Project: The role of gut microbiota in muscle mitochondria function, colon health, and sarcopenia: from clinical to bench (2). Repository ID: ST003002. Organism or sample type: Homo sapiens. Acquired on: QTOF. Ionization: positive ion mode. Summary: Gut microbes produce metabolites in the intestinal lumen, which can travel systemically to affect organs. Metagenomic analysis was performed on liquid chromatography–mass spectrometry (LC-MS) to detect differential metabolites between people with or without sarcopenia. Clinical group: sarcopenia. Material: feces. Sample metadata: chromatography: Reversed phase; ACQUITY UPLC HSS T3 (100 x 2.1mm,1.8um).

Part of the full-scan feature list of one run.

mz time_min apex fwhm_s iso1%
349.274 9.89 5.7e3 7 29
324.290 9.93 5.9e3 3 21
227.126 9.96 4.6e3 13 11
185.115 9.96 2.7e3 13 -
553.280 9.97 1.6e3 3 25
427.245 9.99 2.1e3 4 20
455.334 10.07 8.0e3 6 -
321.240 10.08 7.6e3 4 17
281.247 10.08 2.2e3 4 19
299.258 10.08 2.1e3 4 25
343.222 10.09 2.2e3 5 17
556.441 10.09 1.9e3 7 -
456.337 10.10 1.7e3 6 19
512.415 10.12 2.1e3 7 32
445.331 10.14 2.7e3 8 27
468.389 10.15 2.5e3 7 23
485.323 10.16 2.4e3 9 -
424.363 10.18 1.9e3 7 23
429.319 10.18 1.6e3 7 23
410.290 10.18 1.9e3 3 -
415.245 10.18 1.8e3 4 27
419.279 10.23 3.9e3 8 23
441.297 10.35 2.0e3 4 27
433.331 10.38 3.7e3 3 20
441.261 10.39 6.4e3 4 17
404.291 10.39 3.4e3 3 25
403.284 10.39 2.7e3 4 -
550.256 10.48 2.5e3 3 -
588.431 10.57 1.7e3 4 42
403.237 10.58 2.8e3 3 29
658.508 10.59 2.0e3 9 31
614.483 10.64 3.1e3 9 34
570.457 10.67 4.8e3 8 26
526.431 10.71 5.8e3 8 24
538.386 10.72 6.6e3 14 23
482.405 10.73 5.9e3 8 25
487.360 10.74 2.2e3 9 -
438.379 10.77 5.2e3 8 20
443.334 10.77 3.5e3 9 -
394.353 10.77 2.9e3 9 22
399.308 10.78 1.9e3 9 25
256.264 10.83 1.6e3 3 -
600.416 10.89 3.2e3 3 35
531.273 10.93 2.0e3 3 37
654.330 10.98 1.8e3 3 26
600.416 11.03 1.6e3 3 37
282.279 11.04 9.3e3 4 17
567.296 11.07 5.8e3 4 36
452.394 11.20 2.0e3 11 -
584.472 11.22 1.7e3 11 -
540.446 11.23 2.5e3 11 -
496.420 11.27 2.2e3 11 31
457.349 11.30 1.6e3 11 -
447.346 11.35 1.9e3 7 36
427.357 11.54 1.8e4 4 23
445.367 11.54 4.6e3 4 25
485.360 11.55 1.5e4 3 21
455.315 11.56 2.1e3 7 30
338.341 11.59 3.8e3 6 21
485.360 11.70 2.1e3 5 28
469.329 11.75 1.8e3 4 26
469.328 12.05 2.0e3 12 -
227.126 12.07 3.3e3 4 -
268.999 12.10 2.6e4 2 3
104.993 12.10 1.5e4 3 -
186.995 12.10 7.2e3 2 -
433.004 12.10 5.7e3 2 -
104.108 12.10 5.6e3 2 -
351.001 12.10 5.2e3 2 -
284.972 12.10 5.4e3 2 -
366.975 12.10 1.9e3 2 -
262.981 12.12 5.7e3 2 -
344.984 12.12 3.4e3 2 -
247.004 12.12 1.8e3 2 -
185.115 12.13 2.3e3 3 -
180.978 12.14 6.2e3 16 -
124.024 12.14 3.6e3 2 -
322.990 12.14 3.2e3 2 -
420.970 12.14 2.7e3 2 -
338.968 12.15 1.1e4 8 7
240.987 12.15 5.3e3 3 16
398.976 12.15 2.0e3 2 -
496.956 12.15 3.7e3 6 13
98.976 12.16 4.0e4 9 -
414.954 12.16 1.7e4 4 7
140.002 12.16 1.0e4 9 4
157.018 12.16 3.3e3 9 -
297.991 12.16 2.3e3 5 -
730.930 12.16 1.7e3 3 -
256.965 12.17 6.2e4 4 4
572.942 12.17 6.2e3 3 10
157.974 12.19 4.1e3 7 -
274.937 12.19 3.1e3 5 9
185.115 12.34 3.2e3 19 -
256.964 12.48 1.9e3 11 -
180.978 12.48 1.6e3 12 -
177.948 12.80 1.9e3 24 -
105.954 13.02 2.5e3 41 -
103.956 13.03 5.9e3 44 -
